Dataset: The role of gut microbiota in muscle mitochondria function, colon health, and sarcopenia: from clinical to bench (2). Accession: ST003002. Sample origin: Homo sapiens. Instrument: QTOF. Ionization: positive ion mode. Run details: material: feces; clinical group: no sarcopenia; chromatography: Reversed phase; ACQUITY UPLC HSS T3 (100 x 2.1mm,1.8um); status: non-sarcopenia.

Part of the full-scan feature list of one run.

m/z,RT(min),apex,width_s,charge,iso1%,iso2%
131.0,13.08,3.4e2,22,-,-,-
194.0,13.08,2.7e2,7,-,-,-
141.0,13.09,3.9e2,3,-,-,-
91.0,13.10,2.9e2,12,-,-,-
143.0,13.11,1.3e3,10,-,-,-
105.0,13.13,2.7e2,11,-,-,-
114.0,13.14,9.7e2,5,-,-,-
71.9,13.14,4.0e2,6,-,-,-
159.0,13.15,1.8e3,4,-,-,-
190.9,13.16,3.1e2,12,-,-,-
105.0,13.20,4.6e2,10,-,-,-
72.0,13.20,3.8e2,6,-,-,-
74.9,13.21,3.5e2,13,-,-,-
87.9,13.22,5.3e2,29,-,-,-
127.0,13.25,2.9e2,4,-,-,-
143.0,13.26,1.2e3,3,-,-,-
81.9,13.26,3.3e2,11,-,-,-
91.0,13.28,2.6e2,6,-,-,-
146.0,13.29,2.9e2,13,-,-,-
143.0,13.30,1.2e3,3,-,-,-
72.0,13.31,4.8e2,5,-,-,-
57.0,13.31,3.1e2,11,-,-,-
61.5,13.32,3.2e2,18,-,-,-
105.0,13.33,5.3e2,7,-,-,-
101.0,13.35,4.0e2,49,-,-,-
99.0,13.37,1.2e3,29,-,-,-
114.0,13.37,1.1e3,7,-,-,-
105.0,13.37,5.4e2,4,-,-,-
99.9,13.37,3.9e2,36,-,-,-
158.0,13.38,3.4e2,5,-,-,-
71.9,13.40,5.1e2,3,-,-,-
132.0,13.42,3.3e2,7,-,-,-
206.0,13.42,2.9e2,10,-,-,-
74.9,13.43,3.7e2,11,-,-,-
85.9,13.43,2.9e2,16,-,-,-
105.0,13.44,5.6e2,3,-,-,-
91.0,13.44,2.5e2,6,-,-,-
101.0,13.48,3.1e2,4,-,-,-
105.0,13.49,5.9e2,2,-,-,-
114.0,13.51,1.1e3,3,-,-,-
83.0,13.53,1.2e3,29,-,-,-
105.0,13.55,5.8e2,3,-,-,-
61.5,13.55,3.8e2,10,-,-,-
127.0,13.55,2.9e2,4,-,-,-
305.9,13.56,4.5e2,44,-,-,-
206.0,13.56,4.3e2,20,-,-,-
176.0,13.58,2.4e2,3,-,-,-
114.0,13.58,1.0e3,8,-,-,-
371.9,13.59,3.0e2,12,-,-,-
91.0,13.60,2.9e2,5,-,-,-
105.0,13.61,6.3e2,4,-,-,-
234.9,13.61,2.3e2,5,-,-,-
100.0,13.63,9.8e2,3,-,-,-
144.0,13.63,2.4e2,3,-,-,-
83.0,13.64,1.4e3,5,-,-,-
233.0,13.64,3.3e2,28,-,-,-
339.0,13.64,2.8e2,7,-,-,-
105.0,13.65,5.6e2,2,-,-,-
126.0,13.66,5.6e2,32,-,-,-
127.0,13.66,2.5e2,8,-,-,-
147.0,13.67,4.6e2,64,-,-,-
72.0,13.70,4.6e2,7,-,-,-
57.0,13.70,3.7e2,27,-,-,-
114.0,13.71,1.1e3,13,-,-,-
131.0,13.72,3.4e2,27,-,-,-
81.9,13.72,3.0e2,6,-,-,-
61.5,13.74,3.3e2,4,-,-,-
184.0,13.74,3.0e2,9,-,-,-
146.0,13.75,3.8e2,7,-,-,-
217.0,13.75,3.0e2,16,-,-,-
371.9,13.77,3.3e2,5,-,-,-
83.0,13.77,1.3e3,13,-,-,-
72.0,13.78,4.7e2,3,-,-,-
116.9,13.78,3.2e2,9,-,-,-
145.0,13.79,1.1e3,51,-,-,-
105.0,13.81,7.5e2,11,-,-,-
101.0,13.83,3.7e2,7,-,-,-
81.1,13.84,2.8e2,2,-,-,-
127.0,13.92,4.4e2,12,-,-,-
146.0,13.94,2.6e2,3,-,-,-
114.0,13.95,9.2e2,4,-,-,-
184.0,13.95,3.2e2,4,-,-,-
145.0,13.97,8.9e2,3,-,-,-
